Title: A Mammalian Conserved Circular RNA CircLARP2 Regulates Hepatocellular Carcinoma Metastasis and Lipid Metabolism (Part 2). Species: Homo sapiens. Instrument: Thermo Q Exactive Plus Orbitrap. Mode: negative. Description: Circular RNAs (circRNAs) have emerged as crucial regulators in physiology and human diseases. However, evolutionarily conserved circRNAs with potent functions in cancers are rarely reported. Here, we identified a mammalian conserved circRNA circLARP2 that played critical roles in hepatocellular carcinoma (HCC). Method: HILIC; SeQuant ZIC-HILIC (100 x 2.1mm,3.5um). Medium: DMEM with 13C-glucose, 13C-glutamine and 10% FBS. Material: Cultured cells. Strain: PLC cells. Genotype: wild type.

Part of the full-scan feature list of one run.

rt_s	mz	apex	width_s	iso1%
339	519.320	1.6e5	2	-
339	687.274	1.8e5	4	-
340	632.227	4.1e5	3	37
340	666.059	1.9e5	5	-
340	635.237	3.1e5	3	29
340	342.265	2.3e5	3	-
340	682.256	9.2e5	3	27
340	486.320	8.3e5	3	-
340	487.324	7.0e5	3	-
340	685.266	6.6e5	3	29
340	281.248	5.0e5	3	26
340	536.252	4.5e5	3	26
340	750.244	4.4e5	4	32
340	561.331	3.7e5	3	56
340	960.605	3.5e5	2	63
340	563.338	3.3e5	3	33
340	753.253	3.1e5	3	29
340	560.328	3.0e5	3	-
340	539.263	2.9e5	4	33
340	957.596	2.8e5	2	-
340	558.321	2.7e5	3	-
340	700.215	2.6e5	3	33
340	818.231	2.3e5	2	-
340	648.206	1.8e5	3	-
340	821.242	1.8e5	2	-
340	604.240	2.2e5	4	43
341	489.307	2.2e5	2	-
342	299.250	1.8e5	2	-
342	565.383	2.4e5	3	-
342	567.390	2.3e5	4	47
342	250.145	2.1e5	3	-
342	569.395	1.7e5	4	35
342	318.875	2.8e5	9	-
342	148.939	2.4e5	10	-
343	136.894	3.2e5	10	-
343	201.859	2.8e5	14	-
343	388.858	2.7e5	9	-
343	242.943	2.7e5	14	-
343	180.899	2.6e5	10	-
343	104.954	2.1e5	11	-
343	299.919	2.0e5	15	-
343	182.900	2.0e5	10	-
343	600.854	4.8e5	8	13
343	118.927	3.9e5	56	-
343	466.873	2.9e5	9	-
343	170.944	2.3e5	9	-
343	320.871	1.9e5	9	-
343	588.898	9.8e5	9	-
343	260.916	9.2e5	10	4
343	398.886	8.5e5	9	11
343	148.061	8.1e5	12	-
343	464.878	7.4e5	9	-
343	326.903	7.2e5	10	-
343	102.957	5.5e5	11	-
343	532.866	5.4e5	9	13
343	308.916	2.9e5	9	-
343	189.931	1.8e5	11	-
344	134.894	8.9e5	4	-
344	238.932	8.8e5	9	-
344	501.268	7.5e5	2	40
344	330.899	6.9e5	11	-
344	557.356	5.5e5	4	31
344	554.346	5.1e5	5	32
344	530.270	2.8e5	3	38
344	129.976	2.7e5	9	-
344	724.872	2.2e5	9	-
344	136.910	1.8e5	10	-
344	454.850	1.7e5	9	-
344	297.243	6.4e5	3	17
345	537.379	4.8e5	2	28
345	610.281	3.3e5	2	34
345	464.314	8.1e5	3	30
345	660.311	7.2e5	3	35
345	539.386	4.3e5	2	30
345	535.372	3.7e5	3	46
345	728.298	3.4e5	3	-
345	514.307	3.2e5	3	-
345	541.393	2.6e5	2	-
345	595.371	2.5e5	3	-
345	796.286	2.4e5	3	25
345	595.334	2.3e5	2	30
345	533.366	2.0e5	2	-
346	597.379	1.7e5	4	-
347	346.862	2.7e5	10	-
347	324.878	2.0e5	10	-
347	466.294	4.5e5	3	25
347	478.330	2.6e5	3	47
347	199.931	2.2e5	11	-
347	469.303	2.4e5	4	27
348	368.280	7.3e5	3	34
348	656.885	4.8e5	9	-
348	668.841	3.2e5	9	-
348	414.849	2.7e5	10	-
348	119.907	1.8e5	14	-
348	674.843	1.8e5	6	-
348	442.894	4.2e5	9	-
349	393.172	4.7e5	9	-
349	470.881	4.4e5	9	19
349	362.938	3.2e5	10	-
349	430.925	3.0e5	9	22
349	215.921	2.5e5	10	-
349	410.860	2.1e5	9	-
349	299.259	1.9e5	2	-
349	736.829	1.8e5	8	-
349	498.913	1.7e5	9	-
349	598.853	1.7e5	9	-
349	327.180	1.7e5	13	-
349	312.909	1.0e6	10	23
349	394.890	9.6e5	9	-
349	306.919	8.7e5	9	6
349	334.906	8.7e5	9	13
349	402.894	7.2e5	9	18
349	266.919	5.9e5	10	-
349	374.906	4.5e5	9	-
349	386.862	4.2e5	9	-
349	270.862	3.9e5	14	-
349	188.903	3.3e5	10	-
349	342.872	3.2e5	10	-
349	184.916	3.1e5	10	-
349	223.841	2.9e5	11	-
349	462.878	2.9e5	9	-
349	578.870	2.7e5	9	-
349	606.856	2.6e5	6	23
349	340.940	1.9e5	9	-
349	352.828	1.8e5	9	-
349	550.825	1.8e5	10	-
349	384.862	1.7e5	9	-
349	478.847	1.7e5	8	-
349	538.869	3.9e5	9	21
349	294.182	3.8e5	10	-
349	510.882	3.7e5	9	-
349	361.166	3.4e5	8	-
349	216.853	3.4e5	15	-
349	482.837	2.9e5	9	-
349	240.929	2.7e5	9	-
349	274.885	2.7e5	9	-
349	392.865	2.3e5	7	-
349	646.858	1.9e5	4	-
349	294.950	1.6e5	11	-
349	199.851	4.8e5	6	-
349	477.310	3.5e5	2	37
350	312.254	4.4e5	2	-
350	572.298	3.3e5	6	-
350	490.330	1.8e5	4	-
351	337.160	2.8e5	2	-
351	327.127	6.3e5	2	-
351	553.361	5.1e5	4	-
351	339.167	2.9e5	2	-
351	618.339	2.8e5	3	-
351	514.304	1.9e5	3	-
351	335.154	1.9e5	3	-
351	553.265	1.9e5	3	-
351	589.315	1.8e5	3	-
351	468.310	1.7e5	2	-
351	494.242	5.5e5	2	24
351	344.280	4.3e5	2	32
351	356.129	3.4e5	2	31
351	658.204	1.9e5	3	56
351	640.246	9.4e5	3	31
351	444.310	8.6e5	2	-
351	443.307	7.5e5	3	-
351	517.314	7.0e5	2	39
351	519.320	6.5e5	3	30
351	575.268	5.5e5	3	24
351	521.328	5.1e5	3	-
351	515.307	4.6e5	2	51
351	539.219	4.6e5	3	30
351	708.233	4.5e5	3	29
351	590.217	4.3e5	3	31
351	873.575	3.7e5	2	39
351	443.199	3.5e5	2	45
351	585.301	3.3e5	2	26
351	643.256	3.3e5	3	32
351	876.584	2.9e5	2	47
351	587.308	2.6e5	2	19
351	562.229	2.5e5	3	-
351	549.252	2.4e5	2	-
351	776.220	2.3e5	3	-
351	895.555	2.0e5	2	-
351	366.163	1.9e5	2	-
352	513.300	2.6e5	2	-
352	551.258	2.1e5	3	27
352	547.245	1.7e5	2	51
352	536.385	8.3e5	3	-
352	535.382	7.6e5	3	-
352	463.208	7.2e5	3	29
352	557.356	6.8e5	3	30
352	554.346	6.3e5	2	31
352	545.415	6.2e5	2	-
352	594.339	5.7e5	3	26
352	466.330	4.3e5	3	27
352	607.383	3.5e5	2	-
352	456.161	3.5e5	2	34
352	533.375	2.9e5	2	-
352	567.390	2.5e5	3	47
352	569.396	2.4e5	2	-
352	605.376	2.3e5	3	55
352	283.243	2.3e5	2	30
352	662.326	2.2e5	3	-
352	566.387	2.2e5	2	-
